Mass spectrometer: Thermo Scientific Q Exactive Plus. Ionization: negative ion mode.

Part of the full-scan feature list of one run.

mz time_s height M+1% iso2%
413.2002 667 1.7e5 - -
452.9657 667 1.7e5 - -
407.0079 667 1.6e5 - -
93.0634 667 1.4e5 - -
878.6135 667 1.3e5 - -
407.5467 667 1.2e5 - -
385.1326 667 1.2e5 - -
466.2643 667 1.2e5 - -
397.2229 667 9.8e4 - -
512.3312 667 9.0e4 - -
93.1748 667 9.0e4 - -
569.3153 667 8.4e4 - -
113.5735 667 8.3e4 - -
341.1968 667 7.9e4 - -
89.0244 668 9.5e5 - -
97.4393 668 5.5e5 - -
465.3216 668 3.7e5 - -
476.2707 668 3.6e5 - -
464.3016 668 3.2e5 36 -
468.2595 668 2.3e5 - -
529.2846 668 2.1e5 - -
552.2027 668 2.1e5 - -
97.7269 668 2.1e5 - -
497.3120 668 2.0e5 32 -
548.2078 668 1.4e5 - -
565.2834 668 1.3e5 - -
371.2441 668 9.8e4 - -
114.9338 668 9.7e4 - -
329.2332 668 9.6e4 - -
555.2097 668 9.1e4 - -
553.3389 668 8.3e4 - -
877.5643 669 1.9e5 52 -
373.1686 669 1.3e5 - -
553.2085 669 1.3e5 - -
901.5634 669 2.6e5 - -
97.8378 669 8.7e4 - -
215.9939 669 7.8e4 - -
97.7280 670 4.7e5 - -
556.2579 670 2.9e5 41 -
97.8395 670 2.5e5 - -
104.9464 670 1.2e5 - -
375.1849 670 9.7e4 - -
988.5872 670 8.4e5 49 21
965.5102 670 5.9e5 57 28
571.1672 670 4.4e5 25 26
117.8118 670 3.6e5 - -
96.9599 670 2.9e5 - -
551.3056 670 2.4e5 34 -
104.8350 670 2.2e5 - -
91.0037 670 2.1e5 - -
96.9581 670 2.1e5 - -
960.5549 670 2.0e5 - -
331.2490 670 1.7e5 - -
829.3345 670 1.3e5 69 -
499.7522 670 1.3e5 - -
118.0627 670 9.3e4 - -
540.3366 670 9.2e4 - -
556.2186 671 2.4e5 - -
161.0456 671 9.9e4 - -
578.2399 671 9.5e4 - -
270.1134 671 8.5e4 - -
198.9365 671 8.5e4 - -
535.1452 672 3.6e5 - -
423.2754 672 3.6e5 22 -
895.5748 672 8.6e4 - -
100.9335 673 1.4e5 - -
235.9262 673 3.4e5 - -
241.8991 673 7.9e4 - -
397.2055 674 9.9e5 23 3
639.3031 674 2.3e5 38 -
402.2496 674 1.1e5 - -
550.2453 674 9.1e4 24 -
508.3283 674 8.2e4 - -
466.1986 675 8.1e5 27 -
530.3337 675 1.6e5 31 -
494.3126 675 1.5e5 35 -
227.1291 675 1.1e5 - -
467.3366 675 9.9e4 - -
552.3543 675 9.2e4 - -
207.9313 675 2.4e5 - -
799.4632 675 2.2e5 42 14
538.3212 675 1.4e5 41 -
568.2948 675 8.6e4 - -
146.9660 676 6.0e5 - -
671.2754 676 3.3e5 38 11
481.3173 676 2.7e5 30 -
536.3596 676 8.9e4 - -
379.0436 676 2.1e5 19 -
576.4018 676 1.1e5 - -
257.1762 677 3.8e5 17 -
495.3330 677 3.5e5 32 -
499.3280 677 2.2e5 31 -
402.1957 677 1.5e5 22 -
451.2703 677 7.1e5 30 -
509.2191 677 2.8e5 31 -
420.2426 677 1.7e5 16 -
399.1849 677 1.7e5 21 -
465.3221 678 3.3e5 31 -
767.3732 678 2.2e5 45 -
511.2734 678 1.5e5 32 -
506.3124 678 1.4e5 32 -
603.2830 678 1.0e5 45 -
522.3072 678 8.5e4 35 -
547.3868 678 8.0e4 - -
553.3384 678 4.5e5 36 -
469.2808 678 1.0e5 - -
585.2721 678 8.4e4 37 -
257.0821 679 3.7e5 16 -
392.2291 679 2.1e5 - -
397.2211 679 1.0e5 - -
392.2086 679 1.0e5 18 -
462.2859 680 9.2e4 28 -
621.2927 680 6.3e5 38 -
514.3382 680 1.3e5 27 -
499.3543 680 1.2e5 - -
402.2494 680 7.6e4 27 -
469.0752 681 6.0e5 23 4
464.0833 681 3.4e5 23 -
486.0653 681 2.7e5 20 -
121.0294 681 2.1e5 10 -
501.0128 681 1.8e5 30 -
639.3037 681 1.6e5 37 -
508.0861 681 1.2e5 31 -
803.2059 681 1.1e5 46 -
486.1038 681 9.7e4 - -
517.2839 681 8.8e4 - -
165.0557 681 8.2e4 - -
508.2372 681 8.1e4 30 -
825.1890 681 7.6e4 - -
499.3279 682 9.7e5 30 5
536.3231 682 4.1e5 39 -
416.2478 682 7.7e4 - -
464.1828 682 4.1e5 28 -
323.1537 682 9.1e4 - -
443.2110 683 2.2e5 25 -
339.1814 683 8.7e4 21 -
520.3281 684 5.3e5 32 -
567.2997 684 2.3e5 37 -
421.1305 684 2.0e5 23 -
457.2269 684 1.2e5 - -
391.2493 684 9.5e4 - -
572.3264 684 9.2e4 32 -
513.3434 685 3.7e5 29 -
481.3173 685 4.9e5 31 -
530.1306 685 4.5e5 30 -
301.2023 685 3.5e5 17 -
423.2756 685 3.3e5 23 -
481.0911 685 3.2e5 23 31
513.2888 685 3.2e5 31 -
527.3231 685 1.6e5 - -
590.0365 685 8.8e4 - -
668.2941 685 7.7e4 - -
483.3339 686 3.1e5 33 -
915.4016 686 1.9e5 45 28
623.3090 686 1.6e5 34 -
462.2862 686 1.5e5 31 -
492.3328 686 9.1e4 - -
375.1849 686 8.9e5 19 4
653.2831 686 1.5e5 31 -
523.1651 686 9.4e4 - -
96.9601 686 7.8e4 - -
445.1142 687 8.8e5 25 -
239.0927 687 4.5e5 14 -
532.2355 687 1.6e5 30 -
489.7401 687 1.3e5 56 -
397.2055 687 8.3e4 - -
414.2322 687 8.1e4 - -
399.2214 687 8.0e4 - -
478.1991 687 7.6e4 - -
288.6169 688 1.2e5 31 -
515.3051 688 1.1e5 29 -
510.7550 688 8.1e4 - -
610.3597 688 3.2e5 37 -
566.3157 688 1.2e5 46 -
359.1616 689 2.0e5 23 -
467.2651 689 1.6e5 22 -
483.2059 690 1.4e5 29 -
527.3227 691 2.3e5 31 -
569.3338 691 1.4e5 30 -
552.1363 691 1.1e5 - -
538.2592 691 9.9e4 - -
529.2841 691 8.9e4 - -
460.1883 691 8.0e4 - -
489.1403 692 4.1e5 26 -
572.3260 692 1.3e5 - -
532.2882 692 7.4e5 35 7
497.3120 692 3.0e5 22 -
527.2252 692 1.8e5 - -
395.2438 692 1.7e5 26 -
549.2795 692 1.6e5 - -
571.2991 692 1.3e5 - -
335.1864 692 1.0e5 - -
449.2547 692 8.5e4 - -
929.6644 693 9.8e5 62 -
621.2935 693 7.8e5 36 11
527.2975 693 6.9e5 28 -
298.1449 693 6.3e5 18 -
420.2427 693 5.1e5 21 -
425.2004 693 4.9e5 21 -
564.2264 693 2.9e5 40 -
372.2027 693 2.5e5 - -
440.2111 693 2.1e5 28 -
455.2915 693 1.5e5 - -
549.3189 693 1.4e5 - -
500.2783 693 9.2e4 - -
637.2883 694 2.2e5 38 -
359.1615 694 2.1e5 - -
934.5895 694 1.1e5 - -
240.1606 694 1.0e5 - -
480.2789 694 5.0e5 41 9
324.2181 694 4.9e5 21 -
459.0936 694 3.0e5 23 -
287.2230 694 1.3e5 - -
399.2212 694 1.1e5 - -
537.2139 694 1.1e5 - -
313.1561 694 9.3e4 - -
524.2693 694 8.6e4 - -
533.1667 695 3.1e5 28 -
503.1197 695 2.1e5 24 -
452.3020 695 1.6e5 - -
511.2738 696 2.0e5 28 -
479.3015 696 1.9e5 26 -
371.2441 696 1.2e5 23 -
532.3044 696 1.2e5 - -
366.1747 696 1.1e5 - -
570.2741 696 1.0e5 - -
622.2772 696 9.3e4 - -
229.1446 696 3.9e5 13 -
465.3220 696 3.0e5 30 -
291.1604 696 2.6e5 19 -
551.3050 696 2.5e5 27 -
318.1745 696 8.5e4 - -
610.3601 696 7.7e4 - -
393.2285 697 1.6e5 22 -
821.4205 697 9.3e4 40 -
549.1253 697 8.3e4 - -
577.1928 698 2.8e5 32 -
343.0461 698 2.7e5 16 -
442.2799 698 1.1e5 - -
325.2022 698 8.8e4 19 -
146.9660 698 8.6e5 - -
427.2161 698 5.0e5 28 -
475.2680 698 1.8e5 30 -
492.2966 698 8.1e4 - -
515.3047 699 2.0e5 30 -
497.2946 699 1.7e5 - -
545.2792 699 1.1e5 38 -
513.2894 700 9.7e5 30 -
547.1459 700 1.7e5 31 -
124.0016 700 1.3e5 - -
667.2242 700 1.0e6 34 9
621.2193 700 2.0e5 32 -
553.3207 700 1.6e5 - -
513.3433 701 1.0e6 32 6
423.2754 701 6.3e5 27 -
589.3032 701 5.6e5 33 -
267.0665 701 1.9e5 - -
471.2071 701 1.6e5 21 -
392.2114 701 9.8e4 - -
469.2806 701 7.7e4 - -
465.3223 701 2.8e5 31 -
421.2959 701 8.3e4 - -
711.2504 702 9.2e5 37 -
439.2702 702 4.4e5 25 -
591.1720 702 1.8e5 33 -
665.2450 702 1.7e5 37 -
366.1746 702 1.3e5 - -
520.3645 702 9.2e4 - -
681.2037 702 7.8e4 34 -
497.3487 703 6.7e5 29 6
257.1761 703 3.4e5 - -
485.2216 703 2.7e5 24 -
709.2713 703 1.6e5 - -
319.1916 703 1.5e5 - -
299.1654 703 1.2e5 - -
755.2987 704 7.7e5 36 10
419.2076 704 4.6e5 22 -
529.2843 704 2.1e5 28 -
478.3174 704 1.8e5 - -
207.9188 704 1.0e5 - -
399.2212 705 1.0e6 24 3
635.1982 705 1.3e5 38 -
753.3194 705 1.2e5 - -
725.2302 705 8.2e4 - -
381.2648 705 8.2e4 - -
241.8992 705 7.7e4 - -
799.3264 705 5.6e5 41 12
463.3069 705 4.1e5 - -
525.2532 705 1.7e5 - -
797.3475 705 1.1e5 - -
221.0821 705 1.1e5 - -
301.1659 705 7.6e4 - -
495.3331 706 5.9e5 35 -
843.3779 706 5.3e5 39 12
289.0706 706 4.5e5 - -
342.1745 706 2.4e5 - -
565.2839 706 2.3e5 36 -
341.1972 706 2.2e5 - -
515.2686 706 2.1e5 25 -
411.2391 706 1.5e5 29 -
481.2383 706 1.4e5 - -
492.3332 706 1.3e5 - -
679.2244 706 1.2e5 40 -
769.2780 706 7.9e4 - -
887.4064 707 6.0e5 42 16
468.2600 707 5.8e5 26 -
505.1896 707 3.9e5 33 -
441.2410 707 3.7e5 - -
490.2428 707 2.8e5 - -
554.3483 707 2.5e5 55 -
629.2248 707 2.5e5 27 -
723.2504 707 1.6e5 39 -
637.2889 707 1.6e5 32 -
551.1950 707 1.5e5 - -
603.2828 707 1.3e5 46 -
469.3174 707 1.3e5 28 -
455.2653 707 1.1e5 - -
541.2401 707 9.7e4 - -
307.1300 707 8.5e4 34 -
84.0077 707 8.3e4 - -
550.1863 707 8.1e4 - -
931.4353 708 4.9e5 46 16
556.3313 708 2.6e5 - -
523.2737 708 1.5e5 27 -
767.2990 708 1.2e5 - -
527.2687 708 8.6e4 - -
540.2752 709 4.6e5 29 -
975.4454 709 3.9e5 - -
524.3419 709 3.0e5 39 -
167.1442 709 1.6e5 - -
478.3173 709 1.3e5 - -
536.2691 709 1.1e5 - -
229.1446 709 1.0e5 - -
454.2273 709 8.5e4 - -
811.3267 709 8.4e4 - -
403.2491 710 8.3e5 25 -
449.2548 710 2.9e5 27 -
1063.5016 710 2.8e5 44 18
1019.4736 710 2.7e5 54 22
357.2760 710 1.9e5 - -
570.3436 710 1.6e5 - -
511.2739 710 1.4e5 - -
469.2267 710 1.0e6 28 -
483.3329 710 2.6e5 - -
1107.5088 710 2.0e5 54 19
462.3227 710 1.6e5 31 -
298.1848 710 1.3e5 - -
607.3139 710 1.1e5 39 -
512.2687 711 3.9e5 31 -
315.0641 711 3.9e5 - -
327.2179 711 3.3e5 20 -
380.1903 711 3.0e5 25 -
1151.5357 711 1.6e5 53 -
473.2221 711 1.1e5 - -
609.3294 711 1.1e5 37 -
1195.5628 711 9.1e4 61 25
400.0805 711 7.8e4 - -
395.1899 712 5.3e5 23 -
393.2649 712 1.1e5 - -
481.2380 713 5.9e5 24 -
556.3314 713 3.7e5 29 -
187.1342 713 1.4e5 - -
486.2012 713 1.2e5 29 -
538.2845 713 1.0e5 31 -
535.2737 713 9.1e4 - -
524.2688 713 8.1e4 - -
446.2905 713 1.0e5 - -
283.1916 713 9.8e4 - -
287.6119 713 9.5e4 26 -
503.2301 713 7.8e4 26 -
513.2892 714 4.0e5 27 -
408.2967 714 3.6e5 23 -
473.1090 714 1.1e5 - -
559.3310 714 9.2e4 - -
191.0076 714 8.4e4 - -
101.9808 714 3.7e5 - -
599.2512 714 3.5e5 35 -
301.1194 714 2.6e5 - -
452.3230 714 1.9e5 - -
290.1975 714 1.4e5 16 -
84.9907 714 1.2e5 - -
449.2005 714 1.1e5 29 -
399.1848 714 9.8e4 - -
168.9867 714 8.2e4 - -
124.0016 715 1.7e5 - -
327.2654 715 1.6e5 25 -
365.1968 715 1.2e5 22 -
627.2461 715 1.0e5 - -
329.2334 715 4.0e5 16 -
331.2491 715 3.0e5 - -
805.4459 715 2.4e5 42 -
619.2773 715 2.1e5 44 -
457.2380 715 1.7e5 25 -
368.1904 715 1.0e5 - -
633.2929 716 2.7e5 40 -
589.3313 716 1.9e5 38 -
255.1604 716 9.0e4 - -
550.3211 717 3.5e5 48 -
418.2627 717 1.1e5 - -
539.2302 717 1.0e5 - -
